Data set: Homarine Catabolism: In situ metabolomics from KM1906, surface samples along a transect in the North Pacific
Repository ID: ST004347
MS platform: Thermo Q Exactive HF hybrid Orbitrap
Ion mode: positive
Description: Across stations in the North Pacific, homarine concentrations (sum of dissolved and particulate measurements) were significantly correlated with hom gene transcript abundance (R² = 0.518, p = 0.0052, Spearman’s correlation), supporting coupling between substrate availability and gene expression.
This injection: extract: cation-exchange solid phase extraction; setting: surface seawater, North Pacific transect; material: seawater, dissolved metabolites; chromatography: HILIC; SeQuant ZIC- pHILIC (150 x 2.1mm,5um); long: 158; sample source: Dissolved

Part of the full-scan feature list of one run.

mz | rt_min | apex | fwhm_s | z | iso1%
391.961 | 19.86 | 6.0e4 | 190 | - | -
474.894 | 19.86 | 4.3e4 | 129 | - | -
213.078 | 19.86 | 2.8e4 | 26 | - | -
492.324 | 19.86 | 2.1e4 | 72 | - | -
234.116 | 19.86 | 2.0e4 | 99 | - | -
211.062 | 19.86 | 1.9e4 | 60 | - | -
456.883 | 19.86 | 1.8e4 | 26 | - | -
447.348 | 19.86 | 1.8e4 | 46 | - | -
380.859 | 19.86 | 1.8e4 | 17 | - | -
212.165 | 19.86 | 1.7e4 | 41 | - | -
195.975 | 19.86 | 1.7e4 | 23 | - | -
229.200 | 19.86 | 1.6e4 | 32 | - | -
182.027 | 19.86 | 1.6e4 | 19 | - | -
176.962 | 19.86 | 1.6e4 | 21 | - | -
255.116 | 19.86 | 1.5e4 | 8 | - | -
399.028 | 19.86 | 1.5e4 | 27 | - | -
239.932 | 19.86 | 1.5e4 | 56 | - | -
141.051 | 19.87 | 6.0e4 | 8 | - | -
217.950 | 19.87 | 2.3e4 | 22 | - | -
156.991 | 19.87 | 2.2e4 | 194 | - | -
111.081 | 19.87 | 2.0e4 | 59 | - | -
230.140 | 19.87 | 1.8e4 | 23 | - | -
136.076 | 19.87 | 1.7e4 | 34 | - | -
274.944 | 19.87 | 1.5e4 | 12 | - | -
382.877 | 19.89 | 4.4e4 | 71 | - | -
338.870 | 19.89 | 2.1e4 | 53 | - | -
312.041 | 19.89 | 1.8e4 | 26 | - | -
125.108 | 19.89 | 1.6e4 | 19 | - | -
322.868 | 19.90 | 2.1e4 | 31 | - | -
221.017 | 19.90 | 1.8e4 | 58 | - | -
163.033 | 19.90 | 1.7e4 | 24 | - | -
303.903 | 19.90 | 1.5e4 | 14 | - | -
82.015 | 19.92 | 1.8e4 | 37 | - | -
130.933 | 19.92 | 1.7e4 | 26 | - | -
141.051 | 19.95 | 5.4e4 | 5 | - | -
298.902 | 19.95 | 2.0e4 | 41 | - | -
125.096 | 19.95 | 1.9e4 | 65 | - | -
67.042 | 19.95 | 1.7e4 | 28 | - | -
136.950 | 19.97 | 7.1e4 | 122 | - | -
314.887 | 19.97 | 2.3e4 | 51 | - | -
